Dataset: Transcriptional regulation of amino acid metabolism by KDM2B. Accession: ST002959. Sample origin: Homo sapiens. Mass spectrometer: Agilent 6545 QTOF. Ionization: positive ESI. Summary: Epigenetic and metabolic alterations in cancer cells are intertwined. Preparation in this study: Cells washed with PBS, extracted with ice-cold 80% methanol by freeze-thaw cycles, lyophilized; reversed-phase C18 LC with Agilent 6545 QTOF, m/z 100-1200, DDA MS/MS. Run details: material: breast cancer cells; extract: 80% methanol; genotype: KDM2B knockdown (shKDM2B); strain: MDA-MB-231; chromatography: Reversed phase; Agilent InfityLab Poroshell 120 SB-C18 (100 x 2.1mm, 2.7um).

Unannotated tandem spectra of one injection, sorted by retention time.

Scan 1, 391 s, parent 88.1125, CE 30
56.0503 / 5, 68.0504 / 3,
69.0709 / 4, 70.0662 / 100,
72.0452 / 3, 72.9988 / 10

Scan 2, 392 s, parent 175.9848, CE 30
74.9382 / 2, 84.9603 / 3,
86.0070 / 3, 88.0222 / 100,
89.0255 / 3, 114.9571 / 21,
115.9643 / 12, 116.9717 / 10,
117.9801 / 16, 130.0326 / 83,
131.0363 / 5, 132.9670 / 8,
133.9743 / 2, 143.9591 / 4,
161.0089 / 5, 161.9691 / 5

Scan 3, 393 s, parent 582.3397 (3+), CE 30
217.1181 / 100, 226.1184 / 16,
438.2838 / 13, 542.0890 / 16,
575.3777 / 15, 621.3847 / 16,
621.8698 / 15, 657.4185 / 28,
670.9246 / 19, 728.9430 / 18,
742.4556 / 30, 742.9547 / 18,
746.9465 / 16, 750.9424 / 64,
751.4589 / 48, 751.9670 / 27,
755.9530 / 30, 764.9427 / 17

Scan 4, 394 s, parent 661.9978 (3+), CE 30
165.1033 / 100, 186.1239 / 16,
198.1239 / 20, 216.1355 / 79,
239.1492 / 14, 240.1343 / 25,
242.0802 / 18, 248.1620 / 29,
250.1200 / 12, 259.1081 / 26,
276.1349 / 48, 278.1122 / 13,
317.1846 / 16, 335.1957 / 26,
549.3312 / 11, 567.2956 / 19,
638.3242 / 12, 1161.5541 / 13

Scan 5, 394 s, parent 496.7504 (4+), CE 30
159.0072 / 19, 165.1028 / 49,
187.1444 / 25, 198.1213 / 19,
209.9256 / 17, 216.1327 / 100,
240.1344 / 25, 248.1619 / 38,
250.4129 / 18, 276.1345 / 39,
309.3188 / 19, 317.1846 / 24,
335.1958 / 55, 448.2767 / 48,
549.3312 / 26, 554.8554 / 19,
644.2697 / 17, 1728.9037 / 21

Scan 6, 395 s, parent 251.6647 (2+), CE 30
84.0812 / 23, 86.0970 / 100,
87.1005 / 4, 98.9845 / 10,
101.1076 / 5, 102.0552 / 2,
129.1023 / 62, 130.0495 / 5,
148.0597 / 8, 197.1642 / 4,
206.1176 / 4, 224.1767 / 2,
225.1604 / 3, 242.1869 / 11,
261.1447 / 8, 389.2368 / 22,
390.2429 / 3

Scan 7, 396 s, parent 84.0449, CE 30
55.0552 / 2, 56.0503 / 20,
71.9525 / 1, 84.0454 / 100

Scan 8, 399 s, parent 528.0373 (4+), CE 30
171.1111 / 33, 173.1286 / 40,
230.1505 / 68, 363.1917 / 53,
366.2098 / 40, 380.2114 / 39,
465.2609 / 49, 470.2510 / 73,
479.2554 / 80, 538.8001 / 38,
552.7910 / 31, 592.3269 / 93,
609.8107 / 33, 691.4050 / 47,
731.4067 / 56, 759.4127 / 80,
792.4470 / 100, 793.4421 / 43

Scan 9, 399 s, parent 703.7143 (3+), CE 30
199.1088 / 20, 230.1511 / 41,
363.1909 / 31, 414.7347 / 32,
470.2520 / 22, 491.2820 / 19,
592.3292 / 46, 609.8221 / 24,
691.4073 / 25, 731.4092 / 100,
732.4240 / 38, 759.4106 / 100,
760.4042 / 32, 792.4446 / 70,
793.4509 / 36, 891.5016 / 29,
1005.5586 / 27, 1006.5656 / 22

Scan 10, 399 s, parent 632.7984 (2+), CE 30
88.0402 / 29, 120.0813 / 73,
166.0868 / 36, 246.0761 / 53,
263.1017 / 56, 280.1287 / 47,
429.7098 / 30, 443.7044 / 36,
479.2409 / 100, 479.7366 / 28,
514.2731 / 29, 550.7535 / 31,
629.3085 / 69, 757.3636 / 38,
886.4094 / 83, 887.4125 / 34,
957.4757 / 46, 985.4772 / 34

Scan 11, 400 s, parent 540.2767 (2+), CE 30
84.0812 / 100, 85.0846 / 6,
101.1075 / 5, 129.1024 / 47,
155.1188 / 6, 182.1289 / 6,
183.1120 / 6, 466.2357 / 8,
540.2741 / 5, 552.3477 / 5,
636.3405 / 16, 637.3465 / 7,
765.3882 / 28, 766.3896 / 5,
880.4080 / 28, 881.3925 / 6,
951.4608 / 33, 952.4532 / 16

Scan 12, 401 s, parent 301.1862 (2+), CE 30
69.8287 / 4, 86.0970 / 100,
87.1005 / 4, 89.0601 / 6,
133.0865 / 4, 157.1334 / 11,
175.1182 / 3, 201.0874 / 3,
271.1751 / 6, 288.2014 / 5,
304.1636 / 9, 340.1630 / 3,
357.1876 / 4, 375.2006 / 22,
376.2004 / 3, 417.2471 / 12,
488.2814 / 41, 489.2867 / 11
